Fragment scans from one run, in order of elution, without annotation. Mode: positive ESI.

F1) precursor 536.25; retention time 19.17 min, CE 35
strong (>30%): 277.07 260.01
medium (5-30%): 518.52 440.08 406.47 405.34
weak (<5%): 519.33 517.09 491.92 489.27 446.03 441.94 438.05 417.20 408.34 407.15 281.13 253.00

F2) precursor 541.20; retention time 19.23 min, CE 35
strong (>30%): 282.14
weak (<5%): 410.34 409.32

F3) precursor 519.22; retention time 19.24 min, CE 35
strong (>30%): 421.65 259.91
medium (5-30%): 420.75 389.33 356.65 324.90
weak (<5%): 500.29 390.11 162.94

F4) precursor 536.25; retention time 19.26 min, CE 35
strong (>30%): 439.97 277.09 260.12
medium (5-30%): 519.24 518.64 518.03 516.96 495.08 489.87 441.98 441.00 437.90 406.83 405.78 375.47 338.10 276.45 180.22

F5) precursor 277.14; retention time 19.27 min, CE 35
strong (>30%): 259.97
medium (5-30%): 261.04 162.89
weak (<5%): 145.00 140.05

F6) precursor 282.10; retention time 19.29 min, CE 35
strong (>30%): 233.25 232.49 200.62 185.13
medium (5-30%): 265.06 264.17 262.63 254.86 250.37 234.44 225.02 220.71 201.70 199.45 184.14 177.17 103.12 89.10

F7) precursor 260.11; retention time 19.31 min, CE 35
strong (>30%): 140.09 122.05
medium (5-30%): 250.55 242.09 224.10 182.10 164.17 162.91 144.99 144.07 141.21 127.03 125.98 123.10 97.13 85.05
weak (<5%): 162.16 98.10

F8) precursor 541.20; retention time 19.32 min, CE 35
strong (>30%): 282.09
weak (<5%): 410.71 409.76

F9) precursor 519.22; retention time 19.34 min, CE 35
strong (>30%): 388.96 259.85
medium (5-30%): 500.16 472.97 472.01 421.64 389.76
weak (<5%): 501.19 478.01 408.74 357.08 356.28 324.89

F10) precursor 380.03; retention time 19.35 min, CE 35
strong (>30%): 311.93 310.94
medium (5-30%): 312.89 309.95

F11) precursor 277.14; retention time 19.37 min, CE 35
strong (>30%): 259.94
medium (5-30%): 261.06 162.93
weak (<5%): 237.10 144.97

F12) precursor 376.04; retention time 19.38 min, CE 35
strong (>30%): 307.95
medium (5-30%): 308.98

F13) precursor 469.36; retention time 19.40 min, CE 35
strong (>30%): 450.17 441.19 340.29
medium (5-30%): 451.97 451.11 427.79 425.09 424.02 422.01 372.87 339.08 322.14 305.10 298.20 297.02 242.93 237.19 235.24

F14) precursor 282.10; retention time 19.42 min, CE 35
strong (>30%): 265.18 264.33 249.04 246.22 241.03 233.17 200.56 184.96
medium (5-30%): 271.99 267.13 263.12 247.08 239.94 238.91 232.29 224.59 213.29 195.14

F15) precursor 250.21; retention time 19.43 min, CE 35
strong (>30%): 172.95 115.00
medium (5-30%): 230.95 174.95 173.99 117.00 101.07
weak (<5%): 132.98 116.21

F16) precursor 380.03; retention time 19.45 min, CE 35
strong (>30%): 311.93 310.94
medium (5-30%): 313.02 309.93

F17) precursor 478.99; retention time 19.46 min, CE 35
strong (>30%): 437.91
medium (5-30%): 455.61 439.03
weak (<5%): 460.93 456.60 454.94

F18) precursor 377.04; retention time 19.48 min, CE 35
strong (>30%): 310.09 307.98
medium (5-30%): 309.19

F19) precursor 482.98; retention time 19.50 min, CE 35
strong (>30%): 441.94 439.99
medium (5-30%): 459.59 458.76 457.59 442.93 440.97
weak (<5%): 456.86

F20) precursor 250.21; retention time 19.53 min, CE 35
strong (>30%): 173.01 114.94
medium (5-30%): 230.96 175.00 174.03 117.04 100.95
weak (<5%): 116.29

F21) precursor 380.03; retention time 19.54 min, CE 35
strong (>30%): 311.93 310.96
medium (5-30%): 313.01 309.92

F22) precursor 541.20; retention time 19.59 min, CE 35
strong (>30%): 282.11
medium (5-30%): 410.81 409.72
weak (<5%): 523.15 491.35 408.77

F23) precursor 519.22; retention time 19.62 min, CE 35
strong (>30%): 388.55
medium (5-30%): 503.14 421.96 421.25 389.47 260.07
weak (<5%): 499.30 469.07 420.64

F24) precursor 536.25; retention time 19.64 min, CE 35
strong (>30%): 516.95 439.84 406.75 405.88 405.04 277.06
medium (5-30%): 520.08 518.91 518.08 516.11 491.99 478.40 441.86 440.89 407.68 322.17 316.03 260.11

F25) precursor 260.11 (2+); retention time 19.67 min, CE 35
strong (>30%): 242.19 98.01
medium (5-30%): 99.03
weak (<5%): 243.16 140.03

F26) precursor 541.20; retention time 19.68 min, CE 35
strong (>30%): 282.06
medium (5-30%): 410.79 409.72
weak (<5%): 408.84

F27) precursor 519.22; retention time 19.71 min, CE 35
strong (>30%): 421.85 260.13
medium (5-30%): 420.96

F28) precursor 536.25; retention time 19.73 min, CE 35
strong (>30%): 526.75 502.83 488.75 479.51 477.37 459.83 440.12 437.85 413.54 406.91 374.20 356.49 348.19 341.29 281.18 276.91
medium (5-30%): 517.18 441.05

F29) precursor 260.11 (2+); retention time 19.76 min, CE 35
strong (>30%): 242.11 98.06
medium (5-30%): 99.07
weak (<5%): 243.13

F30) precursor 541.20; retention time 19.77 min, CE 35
strong (>30%): 282.13
medium (5-30%): 410.33 409.28
weak (<5%): 411.13

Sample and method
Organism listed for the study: Lotus japonicus
Instrument: LTQ-FT (Thermo Fisher Scientific)
Sample: ecotype: MG-20; organism: Lotus japonicus; tissue: stem
Project: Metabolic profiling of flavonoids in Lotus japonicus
